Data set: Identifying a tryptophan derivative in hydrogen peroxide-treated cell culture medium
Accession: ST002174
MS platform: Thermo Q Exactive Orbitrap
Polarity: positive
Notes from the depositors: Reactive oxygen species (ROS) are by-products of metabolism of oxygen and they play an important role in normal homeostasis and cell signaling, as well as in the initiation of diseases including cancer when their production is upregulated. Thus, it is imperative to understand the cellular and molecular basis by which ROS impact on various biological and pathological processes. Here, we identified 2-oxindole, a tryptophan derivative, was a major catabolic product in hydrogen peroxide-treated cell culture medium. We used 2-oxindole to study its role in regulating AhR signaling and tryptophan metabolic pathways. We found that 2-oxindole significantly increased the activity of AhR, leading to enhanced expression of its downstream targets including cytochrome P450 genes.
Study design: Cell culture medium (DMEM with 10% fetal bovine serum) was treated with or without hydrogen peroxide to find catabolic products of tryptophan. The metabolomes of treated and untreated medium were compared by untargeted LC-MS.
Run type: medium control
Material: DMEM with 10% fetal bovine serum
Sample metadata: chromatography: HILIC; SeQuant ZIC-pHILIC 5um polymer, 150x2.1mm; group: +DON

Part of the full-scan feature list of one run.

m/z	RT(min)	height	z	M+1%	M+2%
256.1070	10.99	3.4e4	-	-	-
236.1484	10.99	3.1e4	-	-	-
152.1247	11.01	2.2e5	-	-	-
391.1005	11.01	1.3e5	-	-	-
229.1175	11.01	1.2e5	-	-	-
181.0278	11.01	9.1e4	-	-	-
335.0936	11.01	7.4e4	-	-	-
149.0828	11.01	6.3e4	-	-	-
186.0659	11.01	5.1e4	-	-	-
301.0735	11.01	4.6e4	-	-	-
122.0844	11.01	3.9e4	-	-	-
209.0773	11.01	3.2e4	-	-	-
299.1091	11.01	2.7e4	-	-	-
88.0430	11.03	2.7e5	-	-	-
165.0481	11.03	2.2e5	-	-	-
110.0273	11.03	1.5e5	-	-	-
370.1022	11.03	1.0e5	-	-	-
165.0512	11.03	8.9e4	-	-	-
347.1291	11.03	5.4e4	-	-	-
277.1271	11.03	4.9e4	-	-	-
145.9857	11.03	3.8e4	-	-	-
582.2717	11.03	2.3e4	-	-	-
134.9806	11.05	2.0e5	-	-	-
136.0634	11.05	1.8e5	-	-	-
250.0500	11.05	1.5e5	-	-	-
152.1613	11.05	1.4e5	-	-	-
174.0329	11.05	1.2e5	-	-	-
151.0479	11.05	1.2e5	-	-	-
354.1247	11.05	1.1e5	-	-	-
146.1649	11.05	9.7e4	-	-	-
135.1238	11.05	7.2e4	-	-	-
176.0789	11.05	5.3e4	-	-	-
132.9644	11.05	5.2e4	-	-	-
215.2224	11.05	3.8e4	-	-	-
209.1529	11.05	3.2e4	-	-	-
198.0746	11.05	2.7e4	-	-	-
320.2418	11.05	2.5e4	-	-	-
135.1516	11.08	2.2e5	-	-	-
131.0739	11.08	1.8e5	-	-	-
152.3193	11.08	1.1e5	-	-	-
124.0869	11.08	1.1e5	-	-	-
147.1729	11.08	9.5e4	-	-	-
151.1233	11.08	8.7e4	-	-	-
151.5781	11.08	7.0e4	-	-	-
153.0284	11.08	6.9e4	-	-	-
152.0322	11.08	6.8e4	-	-	-
191.0396	11.08	6.4e4	-	-	-
148.1713	11.08	6.0e4	-	-	-
130.1304	11.08	5.4e4	-	-	-
320.1304	11.08	5.4e4	-	-	-
88.1031	11.08	5.3e4	-	-	-
194.1532	11.08	5.2e4	-	-	-
385.1611	11.08	5.1e4	-	-	-
192.0366	11.08	4.5e4	-	-	-
192.0464	11.08	4.3e4	-	-	-
147.0114	11.08	3.9e4	-	-	-
134.8765	11.08	3.9e4	-	-	-
301.1459	11.08	3.5e4	-	-	-
91.0951	11.08	2.8e4	-	-	-
203.2223	11.11	2.5e5	1	13	-
102.0684	11.11	2.2e5	-	-	-
175.0892	11.11	1.4e5	-	-	-
151.5744	11.11	1.0e5	-	-	-
186.0286	11.11	9.9e4	-	-	-
152.6136	11.11	9.5e4	-	-	-
151.8658	11.11	8.6e4	-	-	-
89.0422	11.11	8.3e4	-	-	-
492.2097	11.11	7.9e4	-	-	-
175.0716	11.11	7.2e4	-	-	-
164.9812	11.11	6.4e4	-	-	-
133.8409	11.11	5.8e4	-	-	-
89.0683	11.11	5.7e4	-	-	-
321.1272	11.11	5.7e4	-	-	-
176.1351	11.11	5.0e4	-	-	-
342.1249	11.11	4.8e4	-	-	-
172.5538	11.11	4.6e4	-	-	-
272.0921	11.11	4.1e4	-	-	-
90.0625	11.11	2.6e4	-	-	-
130.0771	11.13	2.6e5	-	-	-
131.0201	11.13	1.7e5	-	-	-
230.0695	11.13	1.5e5	-	-	-
321.1400	11.13	1.3e5	-	-	-
347.1416	11.13	1.1e5	-	-	-
325.1472	11.13	1.0e5	-	-	-
135.0093	11.13	9.3e4	-	-	-
341.1248	11.13	7.5e4	-	-	-
134.9525	11.13	7.1e4	-	-	-
152.6095	11.13	6.8e4	-	-	-
358.1624	11.13	6.6e4	-	-	-
904.7814	11.13	6.4e4	-	-	-
151.5786	11.13	6.3e4	-	-	-
187.1257	11.13	5.1e4	-	-	-
134.0350	11.13	5.1e4	-	-	-
85.0757	11.13	4.7e4	-	-	-
534.2528	11.13	4.1e4	-	-	-
369.1237	11.13	4.0e4	-	-	-
135.0428	11.13	3.6e4	-	-	-
467.1868	11.13	2.7e4	-	-	-
298.1611	11.16	1.9e5	-	-	-
131.0192	11.16	1.8e5	-	-	-
320.1428	11.16	1.8e5	-	-	-
152.2291	11.16	1.1e5	-	-	-
196.0823	11.16	9.6e4	-	-	-
88.0759	11.16	9.4e4	-	-	-
151.0557	11.16	9.3e4	-	-	-
152.0715	11.16	8.8e4	-	-	-
215.0883	11.16	8.1e4	-	-	-
130.1338	11.16	7.5e4	-	-	-
218.0641	11.16	6.3e4	-	-	-
461.6220	11.16	6.1e4	-	-	-
321.0703	11.16	6.1e4	-	-	-
104.0813	11.16	6.0e4	-	-	-
419.3142	11.16	5.8e4	-	-	-
129.9688	11.16	5.5e4	-	-	-
88.0131	11.16	5.4e4	-	-	-
105.0653	11.16	4.7e4	-	-	-
103.0521	11.16	4.7e4	-	-	-
176.0503	11.16	4.7e4	-	-	-
128.0177	11.16	4.6e4	-	-	-
85.0289	11.16	4.4e4	-	-	-
117.0562	11.16	4.3e4	-	-	-
79.0218	11.16	3.8e4	-	-	-
88.3563	11.16	3.7e4	-	-	-
267.0964	11.19	1.4e5	-	-	-
136.0705	11.19	1.1e5	-	-	-
231.0658	11.19	9.3e4	-	-	-
299.1581	11.19	9.0e4	-	-	-
148.0035	11.19	8.9e4	-	-	-
233.9139	11.19	6.6e4	-	-	-
84.0308	11.19	4.5e4	-	-	-
82.0522	11.19	4.4e4	-	-	-
353.4306	11.19	4.4e4	-	-	-
84.0566	11.19	4.0e4	-	-	-
365.1040	11.21	8.6e4	-	-	-
125.0709	11.21	5.3e4	-	-	-
221.1164	11.21	5.1e4	-	-	-
246.1804	11.21	5.1e4	-	-	-
152.1956	11.23	2.8e5	-	-	-
363.1795	11.23	2.1e5	1	20	-
134.9813	11.23	1.6e5	-	-	-
135.1526	11.23	1.6e5	-	-	-
124.0411	11.23	7.8e4	-	-	-
88.1036	11.23	4.3e4	-	-	-
88.1125	11.23	3.6e4	-	-	-
153.1108	11.25	2.7e5	-	-	-
357.1395	11.25	1.0e5	-	-	-
197.0405	11.25	8.0e4	-	-	-
331.0684	11.25	6.4e4	-	-	-
400.2429	11.25	3.7e4	-	-	-
139.1189	11.25	2.4e4	-	-	-
85.0482	11.28	2.8e5	-	-	-
132.0564	11.28	2.2e5	-	-	-
151.1039	11.28	1.1e5	-	-	-
165.1266	11.28	1.1e5	-	-	-
148.0929	11.28	1.0e5	-	-	-
154.1083	11.28	1.0e5	-	-	-
288.0737	11.28	8.3e4	-	-	-
155.0810	11.31	2.4e5	-	-	-
104.0620	11.31	2.4e5	-	-	-
175.0587	11.31	1.5e5	-	-	-
380.1058	11.31	9.1e4	-	-	-
177.0895	11.31	6.2e4	-	-	-
335.1578	11.31	5.9e4	-	-	-
304.2472	11.31	3.9e4	-	-	-
78.2673	11.31	3.6e4	-	-	-
107.0657	11.33	2.0e5	-	-	-
183.8907	11.33	1.3e5	-	-	-
353.4265	11.33	7.3e4	-	-	-
904.7736	11.33	6.7e4	-	-	-
436.1015	11.33	4.1e4	-	-	-
81.0453	11.33	3.0e4	-	-	-
104.1073	11.36	2.5e5	-	-	-
185.0297	11.36	2.3e5	-	-	-
412.1121	11.36	1.6e5	-	-	-
353.1072	11.36	1.1e5	-	-	-
103.0586	11.36	1.0e5	-	-	-
153.1798	11.36	8.7e4	-	-	-
356.1171	11.36	8.3e4	-	-	-
336.5695	11.36	6.6e4	-	-	-
115.4040	11.36	3.3e4	-	-	-
183.7709	11.39	2.3e5	3	51	-
183.3884	11.39	1.3e5	-	-	-
184.7608	11.39	1.1e5	-	-	-
359.1209	11.39	8.7e4	-	-	-
366.0231	11.39	7.6e4	-	-	-
298.0890	11.39	7.0e4	-	-	-
300.0053	11.39	6.4e4	-	-	-
154.1091	11.39	6.3e4	-	-	-
151.1044	11.39	6.0e4	-	-	-
183.5750	11.39	5.8e4	-	-	-
370.6132	11.39	5.8e4	-	-	-
325.5787	11.39	5.6e4	-	-	-
226.1940	11.39	5.1e4	-	-	-
88.3564	11.39	4.9e4	-	-	-
100.5301	11.39	4.3e4	-	-	-
347.5668	11.39	4.2e4	-	-	-
99.0556	11.39	4.2e4	-	-	-
78.2677	11.39	3.5e4	-	-	-
69.8124	11.39	3.2e4	-	-	-
378.1226	11.41	2.6e5	2	30	-
